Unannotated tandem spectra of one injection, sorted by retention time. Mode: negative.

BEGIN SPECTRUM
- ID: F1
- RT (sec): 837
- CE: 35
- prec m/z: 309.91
* 215.97;7
* 217.96;100
* 219.98;2
* 221.96;2
* 247.58;1
* 263.50;3
* 264.14;2
* 265.87;7
* 272.25;2
END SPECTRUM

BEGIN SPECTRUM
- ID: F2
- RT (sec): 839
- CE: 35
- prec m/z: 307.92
* 213.91;2
* 215.85;100
* 259.18;1
* 260.88;1
* 262.05;5
* 263.34;7
* 263.96;59
* 272.01;5
END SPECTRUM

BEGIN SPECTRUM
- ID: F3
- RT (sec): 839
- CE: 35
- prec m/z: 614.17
* 329.22;25
* 435.64;30
* 481.78;34
* 487.04;31
* 524.00;19
* 569.91;68
* 578.88;64
* 582.94;54
* 585.90;29
* 591.31;100
END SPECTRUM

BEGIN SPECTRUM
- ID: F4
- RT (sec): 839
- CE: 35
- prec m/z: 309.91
* 165.91;2
* 215.90;11
* 217.81;100
* 221.86;3
* 248.04;2
* 263.00;3
* 263.95;7
* 265.96;2
* 282.10;3
* 291.56;6
END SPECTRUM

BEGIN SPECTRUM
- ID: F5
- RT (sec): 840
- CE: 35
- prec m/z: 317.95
* 171.78;1
* 215.97;1
* 221.99;4
* 225.78;9
* 255.89;1
* 271.91;100
* 273.84;4
* 281.97;1
* 290.00;4
* 299.85;13
END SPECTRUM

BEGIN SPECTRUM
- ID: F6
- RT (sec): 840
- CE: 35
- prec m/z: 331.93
* 239.94;11
* 284.49;3
* 285.91;100
* 286.52;2
* 288.12;11
* 298.30;3
* 304.00;2
* 314.13;2
* 316.93;1
* 318.16;1
END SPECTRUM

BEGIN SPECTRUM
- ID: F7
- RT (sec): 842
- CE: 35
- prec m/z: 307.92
* 213.86;1
* 215.97;100
* 217.83;1
* 235.72;2
* 261.38;5
* 262.12;7
* 263.89;58
* 272.06;9
* 289.07;2
* 289.83;3
END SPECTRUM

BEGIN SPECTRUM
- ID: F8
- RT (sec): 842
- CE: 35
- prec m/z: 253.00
* 207.02;100
* 209.06;2
* 235.05;2
END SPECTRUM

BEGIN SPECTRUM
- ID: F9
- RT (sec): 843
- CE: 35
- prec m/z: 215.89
* 125.83;6
* 128.00;2
* 153.25;4
* 169.17;1
* 171.86;2
* 186.00;2
* 186.82;2
* 197.02;4
* 198.03;2
* 200.89;100
END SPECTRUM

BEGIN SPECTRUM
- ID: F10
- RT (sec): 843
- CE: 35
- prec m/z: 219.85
* 132.10;5
* 159.90;3
* 163.01;5
* 172.91;7
* 175.82;53
* 182.00;3
* 184.05;9
* 201.88;100
* 204.89;55
* 219.87;13
END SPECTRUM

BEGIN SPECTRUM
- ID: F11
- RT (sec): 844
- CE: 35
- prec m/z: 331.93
* 239.85;3
* 243.88;2
* 248.15;3
* 285.94;100
* 287.78;2
* 295.73;5
* 303.53;4
END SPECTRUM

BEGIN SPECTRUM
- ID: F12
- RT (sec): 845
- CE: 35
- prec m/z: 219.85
* 143.58;3
* 145.83;4
* 173.08;4
* 174.88;3
* 175.91;22
* 182.04;11
* 183.87;14
* 201.23;13
* 201.89;100
* 204.80;72
END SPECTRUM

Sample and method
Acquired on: LTQ-FT (Thermo Fisher Scientific)
Sample: blank or medium control
Project: LC-MS analysis of parsley
